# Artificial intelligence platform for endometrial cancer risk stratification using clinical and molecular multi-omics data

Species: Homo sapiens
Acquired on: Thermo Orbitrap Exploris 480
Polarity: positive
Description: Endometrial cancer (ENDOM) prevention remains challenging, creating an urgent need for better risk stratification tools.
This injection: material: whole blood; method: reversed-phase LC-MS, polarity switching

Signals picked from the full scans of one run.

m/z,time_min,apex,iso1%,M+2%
276.962,0.89,8.0e5,-,-
355.035,0.89,7.4e5,-,-
590.952,0.89,5.9e5,-,-
186.912,0.89,4.7e5,-,-
344.994,0.90,4.1e6,11,-
200.068,0.90,4.0e6,-,-
274.965,0.90,2.4e6,-,-
290.939,0.90,2.0e6,-,-
226.105,0.90,1.8e6,-,-
125.021,0.90,1.6e6,-,-
179.008,0.90,1.2e6,-,-
217.006,0.90,9.7e5,-,-
305.157,0.90,7.3e5,-,-
242.079,0.90,6.7e5,-,-
140.995,0.90,5.7e5,-,-
163.034,0.91,4.8e6,-,-
357.051,0.91,1.3e6,-,-
356.067,0.91,1.1e6,-,-
327.040,0.91,9.5e5,-,-
292.936,0.91,7.6e5,-,-
306.913,0.91,6.0e5,-,-
411.023,0.91,5.4e5,-,-
373.025,0.91,5.2e5,-,-
372.041,0.92,6.7e5,-,-
316.137,0.92,6.1e5,-,-
328.035,0.92,4.9e5,-,-
326.056,0.93,1.3e6,-,-
597.023,0.93,8.1e5,-,-
360.968,0.93,8.0e5,-,-
176.041,0.93,8.0e5,-,-
536.948,0.93,7.8e5,-,-
244.954,0.95,4.0e6,-,-
315.986,0.95,8.1e5,-,-
566.959,0.95,6.0e5,-,-
385.093,0.95,5.1e5,-,-
657.032,0.95,4.8e5,-,-
246.951,0.96,1.2e6,-,-
575.029,0.96,1.2e6,-,-
542.969,0.96,6.9e5,-,-
624.972,0.96,6.4e5,-,-
612.997,0.96,5.9e5,-,-
283.014,0.96,5.3e5,-,-
493.024,0.97,6.2e5,-,-
618.951,0.97,5.4e5,-,-
640.946,0.97,5.4e5,-,-
180.894,0.97,4.9e5,-,-
120.966,0.98,2.1e6,-,-
520.974,0.98,1.1e6,-,-
558.944,0.98,7.9e5,-,-
752.957,0.98,4.9e5,-,-
342.030,1.00,6.9e5,-,-
463.015,1.01,2.5e6,-,-
262.926,1.01,1.2e6,-,-
567.014,1.02,2.0e6,-,-
546.021,1.02,6.6e5,-,-
321.131,1.03,4.7e5,-,-
260.928,1.05,2.8e6,-,-
276.902,1.05,1.2e6,-,-
440.908,1.05,5.1e5,-,-
316.027,1.05,4.7e5,-,-
500.985,1.06,2.3e6,-,-
706.975,1.06,5.4e5,-,-
813.022,1.07,5.8e5,-,-
680.964,1.08,8.0e5,-,-
700.954,1.08,7.0e5,-,-
714.069,1.08,5.2e5,-,-
873.031,1.08,4.9e5,-,-
911.000,1.08,4.8e5,-,-
545.018,1.09,3.5e6,-,-
132.102,1.09,3.2e6,-,-
560.992,1.09,3.0e6,-,-
478.989,1.09,2.5e6,-,-
370.082,1.09,2.1e6,-,-
582.988,1.09,1.6e6,23,-
386.056,1.09,1.4e6,-,-
776.992,1.09,1.3e6,-,-
658.970,1.09,9.6e5,-,-
791.028,1.09,9.1e5,-,-
408.960,1.09,8.8e5,-,-
858.998,1.09,8.6e5,-,-
522.911,1.09,8.3e5,-,-
654.969,1.09,8.1e5,-,-
670.944,1.09,7.2e5,-,-
572.060,1.09,6.5e5,-,-
395.080,1.09,6.2e5,-,-
492.961,1.09,5.3e5,-,-
874.971,1.09,4.9e5,-,-
680.018,1.09,4.8e5,-,-
71.029,1.10,5.3e6,-,-
330.957,1.10,2.5e6,-,-
642.996,1.10,1.6e6,27,-
746.993,1.10,1.4e6,-,-
506.937,1.10,1.4e6,-,-
494.964,1.10,1.3e6,-,-
709.024,1.10,1.0e6,-,-
761.020,1.10,8.8e5,-,-
508.935,1.10,7.1e5,-,-
752.947,1.10,6.5e5,-,-
889.006,1.10,6.5e5,-,-
644.932,1.10,6.1e5,-,-
